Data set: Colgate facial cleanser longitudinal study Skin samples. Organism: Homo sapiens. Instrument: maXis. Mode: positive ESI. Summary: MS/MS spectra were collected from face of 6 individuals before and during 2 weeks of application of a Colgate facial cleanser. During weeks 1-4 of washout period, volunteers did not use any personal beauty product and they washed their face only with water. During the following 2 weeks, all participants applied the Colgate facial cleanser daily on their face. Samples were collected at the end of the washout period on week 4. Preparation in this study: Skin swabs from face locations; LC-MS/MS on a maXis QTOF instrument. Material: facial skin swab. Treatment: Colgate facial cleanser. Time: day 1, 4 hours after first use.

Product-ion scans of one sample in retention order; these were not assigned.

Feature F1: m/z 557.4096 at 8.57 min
|Peak m/z|abundance|
|:-:|:-:|
|111.073|103|
|117.106|75|
|155.099|89|
|171.102|91|
|217.178|88|
|317.159|92|
|349.141|78|
|502.494|75|
|555.429|78|
|557.408|1000|

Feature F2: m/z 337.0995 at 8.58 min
|Peak m/z|abundance|
|:-:|:-:|
|100.074|88|
|123.031|84|
|128.074|99|
|169.092|79|
|177.127|146|
|265.137|79|
|305.209|78|
|320.225|122|
|321.302|131|
|337.102|1000|

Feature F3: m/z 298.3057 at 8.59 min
|Peak m/z|abundance|
|:-:|:-:|
|83.094|825|
|99.123|938|
|102.075|950|
|189.070|737|
|211.101|700|
|233.242|1000|
|251.234|925|
|252.245|688|
|255.220|638|
|279.224|862|

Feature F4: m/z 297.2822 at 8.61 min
|Peak m/z|abundance|
|:-:|:-:|
|109.098|836|
|111.078|727|
|139.120|736|
|164.139|782|
|167.151|736|
|179.032|746|
|233.211|1000|
|251.194|628|
|251.239|836|
|251.293|864|

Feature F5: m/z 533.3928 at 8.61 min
|Peak m/z|abundance|
|:-:|:-:|
|113.121|596|
|126.073|624|
|171.075|697|
|182.103|835|
|280.251|1000|
|530.361|826|
|530.447|624|
|531.309|624|
|531.345|762|
|531.389|688|

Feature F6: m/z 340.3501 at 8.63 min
|Peak m/z|abundance|
|:-:|:-:|
|111.095|762|
|125.124|535|
|128.127|584|
|137.075|495|
|249.153|564|
|279.223|475|
|297.176|574|
|338.295|515|
|338.330|1000|
|338.345|980|

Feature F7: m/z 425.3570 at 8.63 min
|Peak m/z|abundance|
|:-:|:-:|
|100.071|131|
|107.076|142|
|109.110|134|
|117.084|192|
|123.112|196|
|195.112|309|
|197.148|171|
|226.228|129|
|366.256|129|
|425.353|1000|

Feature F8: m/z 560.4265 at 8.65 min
|Peak m/z|abundance|
|:-:|:-:|
|115.074|108|
|115.110|677|
|117.089|1000|
|118.089|65|
|173.153|551|
|174.155|128|
|175.130|559|
|176.144|59|
|233.172|381|
|291.214|151|

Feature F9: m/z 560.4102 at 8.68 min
|Peak m/z|abundance|
|:-:|:-:|
|115.072|172|
|115.109|693|
|116.112|101|
|117.088|1000|
|173.151|588|
|174.153|126|
|175.130|768|
|231.194|77|
|233.171|384|
|291.212|166|

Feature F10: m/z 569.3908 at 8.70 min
|Peak m/z|abundance|
|:-:|:-:|
|81.028|230|
|101.091|114|
|115.107|640|
|117.086|491|
|173.149|1000|
|175.132|251|
|214.153|131|
|231.189|314|
|233.166|277|
|243.165|112|

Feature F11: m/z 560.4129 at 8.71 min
|Peak m/z|abundance|
|:-:|:-:|
|115.072|194|
|115.106|537|
|117.090|1000|
|118.095|103|
|173.155|617|
|175.130|707|
|231.189|152|
|233.164|455|
|291.201|237|
|349.246|158|

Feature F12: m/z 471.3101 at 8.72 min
|Peak m/z|abundance|
|:-:|:-:|
|143.071|46|
|161.141|44|
|163.145|47|
|201.105|49|
|215.126|42|
|255.247|47|
|259.180|57|
|417.248|45|
|453.450|42|
|471.313|1000|
